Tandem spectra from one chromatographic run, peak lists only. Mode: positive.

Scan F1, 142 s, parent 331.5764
105.0406 : 10%; 124.0775 : 8%; 149.0601 : 100%
164.0661 : 11%; 166.0484 : 8%; 194.0204 : 9%
201.0204 : 9%; 253.0280 : 12%; 253.1943 : 8%
283.0945 : 13%; 320.0637 : 11%; 327.0201 : 9%
329.0240 : 11%; 329.9895 : 9%

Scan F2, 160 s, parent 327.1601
197.0110 : 13%; 206.0885 : 14%; 225.1471 : 19%
230.0589 : 16%; 238.8370 : 17%; 241.0543 : 21%
283.1004 : 19%; 285.1039 : 14%; 297.1091 : 16%
298.1151 : 13%; 303.0985 : 15%; 309.1876 : 17%
310.1622 : 15%; 327.1621 : 100%

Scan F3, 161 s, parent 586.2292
127.0396 : 6%; 145.0293 : 4%; 147.0394 : 5%
174.0920 : 9%; 175.0469 : 8%; 207.0660 : 31%
218.1175 : 32%; 219.1248 : 7%; 228.1034 : 6%
245.0996 : 4%; 299.2605 : 6%; 380.1693 : 73%
381.1759 : 21%; 586.2311 : 100%

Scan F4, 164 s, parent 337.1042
88.0442 : 6%; 134.1070 : 4%; 152.0828 : 4%
158.9761 : 6%; 168.9642 : 5%; 177.0455 : 4%
203.1700 : 5%; 234.9939 : 10%; 247.0232 : 5%
271.0612 : 18%; 272.0642 : 7%; 319.0196 : 7%
319.0607 : 5%; 337.1050 : 100%

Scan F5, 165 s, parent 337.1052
140.0661 : 4%; 149.0638 : 7%; 170.9946 : 6%
174.9654 : 5%; 175.0771 : 6%; 179.1435 : 5%
245.1258 : 4%; 248.0431 : 4%; 271.0240 : 5%
271.0590 : 16%; 274.0754 : 5%; 283.1468 : 5%
319.0688 : 5%; 337.1038 : 100%

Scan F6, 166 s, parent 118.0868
94.9440 : 12%; 118.0859 : 100%

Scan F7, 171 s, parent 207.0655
102.9690 : 4%; 117.0298 : 5%; 118.0430 : 7%
119.0488 : 26%; 132.0214 : 4%; 135.0477 : 5%
145.0370 : 5%; 147.0454 : 20%; 175.0374 : 53%
176.0430 : 7%; 179.0724 : 5%; 192.0398 : 5%
203.9303 : 5%; 207.0674 : 100%

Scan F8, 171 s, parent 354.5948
95.0846 : 9%; 131.0613 : 11%; 149.0132 : 10%
153.0186 : 10%; 155.9641 : 11%; 201.0005 : 13%
258.0542 : 11%; 259.0545 : 13%; 286.0513 : 15%
289.0001 : 14%; 291.0160 : 10%; 301.0702 : 100%
302.0760 : 19%; 334.0690 : 15%

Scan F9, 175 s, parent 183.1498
97.9706 : 22%; 111.9823 : 10%; 113.9688 : 11%
114.9607 : 10%; 141.9587 : 25%; 142.9634 : 14%
156.1408 : 100%; 158.9726 : 13%; 159.9689 : 55%
161.0348 : 12%; 170.0370 : 11%; 176.9740 : 9%
177.9801 : 10%; 183.1513 : 74%

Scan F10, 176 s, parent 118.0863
90.8990 : 10%; 118.0870 : 100%

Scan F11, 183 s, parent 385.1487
121.1032 : 10%; 137.0598 : 7%; 155.0888 : 6%
157.0431 : 8%; 159.0854 : 6%; 171.1036 : 8%
199.1395 : 7%; 273.1288 : 9%; 280.9300 : 9%
324.2345 : 11%; 342.1689 : 8%; 366.1400 : 6%
382.0651 : 7%; 385.1475 : 100%

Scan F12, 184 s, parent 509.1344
175.0376 : 19%; 177.0564 : 13%; 207.0633 : 40%
281.0716 : 12%; 289.1152 : 11%; 307.1299 : 29%
359.0424 : 14%; 377.0581 : 11%; 433.1593 : 12%
451.1674 : 17%; 473.2162 : 16%; 494.1747 : 100%
495.1927 : 18%; 509.1373 : 48%

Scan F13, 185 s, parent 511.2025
145.0294 : 10%; 177.0532 : 24%; 191.0815 : 16%
207.0664 : 6%; 216.0805 : 6%; 271.0999 : 6%
281.0797 : 9%; 305.1422 : 6%; 307.1337 : 22%
350.1402 : 7%; 451.1781 : 11%; 494.1755 : 100%
495.1862 : 24%; 509.1248 : 6%

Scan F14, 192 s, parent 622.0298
126.0314 : 5%; 203.0727 : 5%; 246.9229 : 5%
307.1487 : 6%; 315.1513 : 5%; 317.1125 : 12%
318.1124 : 7%; 391.9507 : 5%; 403.1489 : 5%
477.9857 : 9%; 523.5722 : 5%; 540.0046 : 6%
619.1592 : 5%; 622.0294 : 100%

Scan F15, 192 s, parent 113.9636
89.9847 : 14%; 90.9439 : 41%; 113.9625 : 100%

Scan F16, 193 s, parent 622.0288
109.0264 : 6%; 147.1163 : 6%; 269.9322 : 6%
274.9384 : 10%; 318.0715 : 9%; 331.9450 : 8%
334.6791 : 5%; 357.0598 : 5%; 381.0943 : 6%
393.9726 : 12%; 428.1568 : 6%; 477.9825 : 11%
539.9993 : 5%; 622.0292 : 100%

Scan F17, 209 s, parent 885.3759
146.0610 : 11%; 157.0974 : 17%; 260.1041 : 5%
261.1255 : 5%; 277.1018 : 5%; 281.1423 : 5%
312.1338 : 7%; 330.1145 : 6%; 330.1451 : 14%
395.1736 : 5%; 562.2314 : 4%; 701.2859 : 6%
771.3383 : 5%; 885.3746 : 100%

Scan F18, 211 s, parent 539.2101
125.0618 : 3%; 159.1216 : 4%; 177.0545 : 6%
367.1076 : 4%; 435.1643 : 16%; 453.1195 : 7%
453.1727 : 58%; 454.1774 : 22%; 498.4828 : 5%
507.4923 : 4%; 507.9928 : 4%; 536.2461 : 4%
537.2039 : 7%; 539.2112 : 100%

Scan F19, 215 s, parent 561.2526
177.0578 : 26%; 181.0583 : 9%; 194.0441 : 10%
227.0595 : 8%; 230.1235 : 10%; 264.2200 : 8%
288.9169 : 10%; 323.0657 : 8%; 328.8661 : 9%
337.1021 : 20%; 347.0723 : 9%; 464.9938 : 8%
536.4529 : 9%; 561.2562 : 100%

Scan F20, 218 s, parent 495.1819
145.0271 : 8%; 147.1256 : 7%; 177.0571 : 8%
185.0435 : 18%; 185.1115 : 6%; 373.1291 : 6%
373.1626 : 10%; 374.1029 : 6%; 378.1720 : 7%
391.1720 : 27%; 470.1035 : 6%; 493.1563 : 7%
493.2904 : 6%; 495.1788 : 100%

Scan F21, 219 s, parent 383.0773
89.0631 : 12%; 103.0727 : 13%; 105.0328 : 100%
175.1328 : 14%; 188.0713 : 11%; 228.0239 : 12%
268.9250 : 16%; 313.1504 : 19%; 313.2049 : 12%
314.1473 : 16%; 332.0203 : 14%; 362.0643 : 13%
364.1654 : 11%; 383.0801 : 23%

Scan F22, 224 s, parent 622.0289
161.1318 : 4%; 169.1138 : 5%; 224.1209 : 5%
245.9449 : 8%; 309.9550 : 5%; 317.1206 : 5%
323.2495 : 8%; 329.1005 : 5%; 331.9522 : 8%
446.4600 : 6%; 455.9873 : 6%; 540.0083 : 10%
601.2747 : 10%; 622.0282 : 100%

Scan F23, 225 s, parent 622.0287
147.1057 : 5%; 287.9469 : 6%; 333.9450 : 6%
355.1969 : 6%; 393.9777 : 5%; 438.2146 : 6%
477.9867 : 6%; 487.2303 : 10%; 488.2456 : 7%
540.0140 : 8%; 589.3206 : 5%; 602.2749 : 7%
607.2786 : 6%; 622.0298 : 100%

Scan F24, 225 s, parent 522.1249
127.0460 : 5%; 177.0565 : 4%; 209.1412 : 5%
231.0558 : 4%; 239.1461 : 4%; 274.0708 : 100%
275.0719 : 20%; 331.0844 : 6%; 411.0496 : 5%
415.2069 : 4%; 489.4944 : 5%; 498.4954 : 6%
507.5013 : 14%; 522.1259 : 32%

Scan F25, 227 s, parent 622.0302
137.0923 : 5%; 185.9501 : 6%; 191.0679 : 5%
215.1099 : 5%; 223.1531 : 5%; 281.1006 : 5%
317.1908 : 5%; 393.9735 : 12%; 445.2195 : 7%
469.2347 : 8%; 476.0025 : 5%; 487.2619 : 8%
540.0070 : 6%; 622.0273 : 100%

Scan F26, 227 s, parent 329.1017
149.0572 : 57%; 183.0865 : 11%; 185.0616 : 12%
194.9975 : 11%; 211.0760 : 10%; 241.0493 : 20%
253.0556 : 8%; 263.0959 : 11%; 271.0917 : 11%
272.1105 : 13%; 299.0504 : 26%; 314.0798 : 17%
327.1635 : 56%; 329.1050 : 100%

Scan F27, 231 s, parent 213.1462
84.9588 : 14%; 125.9789 : 8%; 131.9293 : 4%
146.9970 : 6%; 161.0408 : 7%; 162.0080 : 9%
167.0123 : 12%; 184.9624 : 5%; 189.9977 : 7%
195.1285 : 9%; 209.0663 : 7%; 210.0193 : 4%
213.1453 : 100%

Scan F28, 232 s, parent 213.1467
84.9609 : 10%; 125.9858 : 7%; 137.0186 : 4%
143.9933 : 7%; 152.0685 : 14%; 161.9989 : 5%
185.1078 : 5%; 193.0619 : 14%; 195.1176 : 9%
213.1456 : 100%

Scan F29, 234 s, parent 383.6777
179.0482 : 5%; 213.1028 : 6%; 230.0975 : 5%
251.0759 : 5%; 276.0907 : 6%; 287.0924 : 5%
322.6665 : 8%; 355.0486 : 5%; 369.1254 : 5%
369.6962 : 7%; 370.6667 : 6%; 374.6676 : 14%
375.1815 : 6%; 383.6773 : 100%

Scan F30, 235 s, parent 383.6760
177.7879 : 2%; 203.0535 : 2%; 260.1339 : 2%
264.1030 : 2%; 298.1264 : 4%; 314.1375 : 2%
360.6742 : 5%; 361.1778 : 2%; 369.1677 : 3%
369.6805 : 5%; 370.6748 : 2%; 374.6694 : 16%
375.1762 : 6%; 383.6772 : 100%

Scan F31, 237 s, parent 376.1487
120.0797 : 5%; 130.0645 : 23%; 170.0610 : 5%
180.9679 : 4%; 188.0738 : 4%; 260.1112 : 3%
269.0970 : 3%; 283.1047 : 3%; 324.1323 : 3%
337.0447 : 4%; 348.1275 : 3%; 350.1282 : 4%
353.1350 : 4%; 376.1487 : 100%

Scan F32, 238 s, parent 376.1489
116.0593 : 4%; 130.0653 : 15%; 134.9963 : 3%
158.0271 : 3%; 268.0706 : 4%; 271.0655 : 3%
283.0933 : 4%; 292.1058 : 4%; 310.9631 : 4%
312.1201 : 3%; 333.0714 : 3%; 335.1202 : 5%
336.1402 : 4%; 376.1466 : 100%

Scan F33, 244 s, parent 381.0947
123.1193 : 7%; 143.1847 : 10%; 216.9890 : 6%
288.0038 : 10%; 303.0717 : 7%; 313.1296 : 10%
313.1438 : 11%; 316.8895 : 6%; 333.0823 : 8%
342.0299 : 6%; 361.0018 : 9%; 363.1540 : 5%
379.1674 : 6%; 381.0927 : 100%

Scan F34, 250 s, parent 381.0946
155.0814 : 8%; 260.0981 : 17%; 260.9688 : 9%
267.9959 : 7%; 282.0712 : 9%; 285.0804 : 9%
312.0160 : 8%; 313.1463 : 16%; 336.0619 : 10%
342.9302 : 7%; 347.0819 : 6%; 357.1144 : 7%
379.2409 : 12%; 381.0929 : 100%

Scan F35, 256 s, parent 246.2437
132.0521 : 5%; 155.9572 : 5%; 169.0917 : 7%
177.0573 : 6%; 182.9394 : 6%; 183.1377 : 5%
187.0368 : 7%; 188.0413 : 7%; 189.0547 : 40%
211.1345 : 6%; 229.0836 : 7%; 229.1397 : 11%
230.1524 : 7%; 246.2413 : 100%

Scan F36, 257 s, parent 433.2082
101.0614 : 10%; 111.0459 : 30%; 129.0541 : 7%
155.0744 : 19%; 169.0863 : 17%; 173.0850 : 17%
187.0987 : 54%; 227.1322 : 13%; 245.1384 : 31%
246.1447 : 9%; 362.0254 : 8%; 373.1913 : 18%
431.2287 : 100%; 433.2101 : 36%

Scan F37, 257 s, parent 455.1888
148.9873 : 4%; 175.0419 : 5%; 177.0408 : 4%
187.0394 : 6%; 226.0861 : 4%; 229.0928 : 22%
266.9146 : 4%; 292.9109 : 5%; 366.2316 : 5%
382.0565 : 5%; 394.9128 : 6%; 407.0487 : 7%
420.2495 : 6%; 455.1890 : 100%

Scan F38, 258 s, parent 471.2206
111.0447 : 4%; 129.9113 : 3%; 160.0617 : 3%
169.0865 : 4%; 191.1318 : 3%; 203.1846 : 3%
227.0904 : 12%; 229.0952 : 3%; 245.1407 : 4%
246.1397 : 3%; 267.1183 : 6%; 430.1659 : 3%
441.4394 : 3%; 471.2177 : 100%

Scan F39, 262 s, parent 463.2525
127.0405 : 10%; 135.0829 : 8%; 161.1305 : 10%
179.1422 : 26%; 197.1462 : 14%; 237.1437 : 20%
259.1300 : 10%; 271.1190 : 13%; 287.1628 : 9%
305.1780 : 17%; 323.1828 : 93%; 341.1960 : 100%
342.2016 : 31%; 359.2004 : 15%

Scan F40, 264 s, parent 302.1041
170.0639 : 8%; 183.0702 : 9%; 184.0796 : 6%
191.0751 : 6%; 214.7747 : 7%; 226.0469 : 8%
241.0706 : 16%; 244.0584 : 13%; 247.9608 : 7%
262.1003 : 6%; 269.0667 : 13%; 272.0577 : 10%
287.0791 : 38%; 302.1051 : 100%

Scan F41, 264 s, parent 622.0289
89.0625 : 4%; 179.0731 : 4%; 193.0506 : 4%
215.1284 : 5%; 229.0131 : 4%; 229.9789 : 5%
269.9442 : 5%; 396.1901 : 6%; 450.1633 : 5%
498.2357 : 5%; 510.9662 : 4%; 540.0082 : 9%
558.0209 : 7%; 622.0283 : 100%

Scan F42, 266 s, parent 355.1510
127.0689 : 8%; 185.0249 : 21%; 193.0820 : 6%
193.1255 : 6%; 200.1109 : 6%; 205.1115 : 8%
233.0806 : 8%; 288.9192 : 9%; 295.1062 : 8%
308.9394 : 9%; 345.1159 : 10%; 349.0640 : 14%
353.0781 : 11%; 355.1501 : 100%

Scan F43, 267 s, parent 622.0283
92.9257 : 10%; 228.9877 : 8%; 287.9519 : 12%
288.9397 : 7%; 333.9478 : 7%; 353.1127 : 7%
365.1179 : 8%; 397.0923 : 10%; 414.9657 : 10%
477.9863 : 7%; 508.1982 : 11%; 540.0107 : 19%
590.4183 : 9%; 622.0246 : 100%

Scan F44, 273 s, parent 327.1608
141.0685 : 6%; 155.0802 : 6%; 168.0611 : 8%
213.0588 : 8%; 227.1092 : 8%; 239.0718 : 10%
257.1018 : 7%; 260.1146 : 7%; 271.0977 : 16%
281.0564 : 8%; 285.1107 : 20%; 288.9642 : 7%
297.1150 : 9%; 327.1569 : 100%

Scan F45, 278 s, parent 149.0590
84.0791 : 7%; 130.0090 : 10%; 132.0021 : 24%
135.0317 : 5%; 137.0398 : 11%; 149.0590 : 100%

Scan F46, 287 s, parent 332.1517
105.0411 : 6%; 149.0344 : 5%; 149.0599 : 100%
150.0639 : 10%; 153.1285 : 11%; 158.9609 : 4%
213.0420 : 6%; 213.1192 : 5%; 236.0151 : 6%
242.1182 : 6%; 259.0478 : 5%; 270.0585 : 5%
278.9413 : 4%; 313.2204 : 4%

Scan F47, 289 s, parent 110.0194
87.0043 : 100%; 90.0097 : 8%; 95.0341 : 12%
96.0098 : 30%; 99.9379 : 11%; 106.0151 : 15%
110.0174 : 16%

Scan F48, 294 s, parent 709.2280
215.1303 : 6%; 259.2055 : 9%; 337.1028 : 67%
338.1138 : 24%; 345.0944 : 6%; 351.2493 : 30%
365.1222 : 5%; 365.2345 : 7%; 367.0771 : 72%
368.0797 : 19%; 395.1117 : 100%; 396.1155 : 31%
402.1210 : 6%; 513.3065 : 6%

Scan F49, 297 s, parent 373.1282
167.0256 : 4%; 186.8443 : 6%; 211.0640 : 28%
299.0439 : 5%; 312.0997 : 7%; 313.0936 : 8%
321.0708 : 6%; 329.1006 : 6%; 341.0997 : 17%
343.0842 : 14%; 343.1212 : 6%; 344.0912 : 6%
358.0980 : 8%; 373.1262 : 100%

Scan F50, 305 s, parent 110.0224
87.0054 : 64%; 90.9369 : 15%; 96.0104 : 100%
98.9990 : 18%; 99.0158 : 25%; 100.0358 : 15%
105.0150 : 20%

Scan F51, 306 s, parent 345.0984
110.0286 : 3%; 151.0348 : 3%; 163.0763 : 5%
177.1363 : 3%; 213.0523 : 3%; 287.0620 : 3%
301.0722 : 7%; 315.0519 : 9%; 321.0562 : 3%
322.0697 : 3%; 329.0624 : 7%; 330.0724 : 19%
340.8838 : 4%; 345.0947 : 100%

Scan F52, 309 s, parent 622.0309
126.0024 : 6%; 159.0961 : 4%; 185.9422 : 4%
246.9347 : 5%; 269.9294 : 5%; 316.9480 : 5%
393.9692 : 11%; 416.9239 : 5%; 430.2422 : 4%
477.9952 : 10%; 486.8499 : 5%; 539.9333 : 4%
540.0186 : 9%; 622.0296 : 100%

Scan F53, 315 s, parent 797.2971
395.0755 : 3%; 395.1674 : 100%; 396.1725 : 21%
397.0919 : 1%; 397.1740 : 3%; 410.0885 : 2%
425.1213 : 20%; 426.1222 : 6%

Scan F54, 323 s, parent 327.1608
101.0705 : 11%; 121.0980 : 10%; 159.1156 : 9%
185.0608 : 14%; 211.0821 : 12%; 243.1001 : 11%
255.9152 : 11%; 271.0917 : 9%; 271.1730 : 11%
285.1158 : 23%; 297.1191 : 16%; 305.9086 : 12%
325.2070 : 10%; 327.1575 : 100%

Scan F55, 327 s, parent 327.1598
161.1322 : 10%; 183.0769 : 10%; 203.0340 : 12%
225.0952 : 15%; 229.0489 : 10%; 239.0715 : 20%
252.0822 : 13%; 257.1044 : 12%; 259.0893 : 13%
265.0878 : 10%; 271.0947 : 22%; 285.1114 : 24%
302.9020 : 12%; 327.1626 : 100%

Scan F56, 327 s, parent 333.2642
84.9597 : 7%; 105.0282 : 10%; 106.0395 : 9%
149.0600 : 100%; 150.0611 : 23%; 163.0262 : 8%
183.1330 : 14%; 201.1351 : 10%; 271.0885 : 8%
279.2375 : 9%; 280.2367 : 16%; 297.2379 : 22%
309.0739 : 17%; 315.1215 : 9%

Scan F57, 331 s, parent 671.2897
211.1404 : 4%; 218.1063 : 5%; 292.9147 : 4%
337.1245 : 9%; 340.9228 : 6%; 364.8928 : 6%
382.2215 : 5%; 457.1502 : 6%; 458.9209 : 6%
526.1738 : 6%; 584.8551 : 6%; 615.1114 : 5%
641.1518 : 7%; 671.2862 : 100%

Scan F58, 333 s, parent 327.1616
167.0460 : 11%; 203.0337 : 15%; 211.0840 : 13%
239.0773 : 14%; 241.0473 : 19%; 241.0767 : 13%
242.0911 : 11%; 259.0982 : 18%; 277.1197 : 14%
285.1080 : 19%; 286.0924 : 12%; 297.1135 : 22%
325.2826 : 11%; 327.1626 : 100%

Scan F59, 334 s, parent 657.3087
187.0985 : 4%; 227.0889 : 5%; 245.1403 : 6%
246.1431 : 3%; 267.1215 : 3%; 295.1087 : 2%
298.9270 : 2%; 337.1037 : 3%; 338.1147 : 3%
400.1083 : 2%; 413.1801 : 16%; 453.2043 : 8%
494.7598 : 2%; 657.3103 : 100%

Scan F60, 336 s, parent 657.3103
171.0843 : 3%; 207.0293 : 2%; 227.0925 : 7%
233.2802 : 2%; 245.1445 : 6%; 247.1452 : 2%
267.1158 : 3%; 337.0986 : 11%; 413.1785 : 11%
414.1829 : 9%; 453.2109 : 13%; 454.2141 : 3%
567.0125 : 2%; 657.3117 : 100%

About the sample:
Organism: Citrus sinensis
Instrument: maXis 4G
Study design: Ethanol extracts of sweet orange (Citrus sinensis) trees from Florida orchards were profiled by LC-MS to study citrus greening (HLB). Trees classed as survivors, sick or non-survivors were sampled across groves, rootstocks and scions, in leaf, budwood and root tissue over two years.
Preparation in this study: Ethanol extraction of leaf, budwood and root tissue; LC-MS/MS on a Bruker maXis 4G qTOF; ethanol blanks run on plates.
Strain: Valencia scion
Material: Leaf
Genotype: rootstock Swingle
Disease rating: 2.5
Extract: ethanol
Setting: orchard grove
Study: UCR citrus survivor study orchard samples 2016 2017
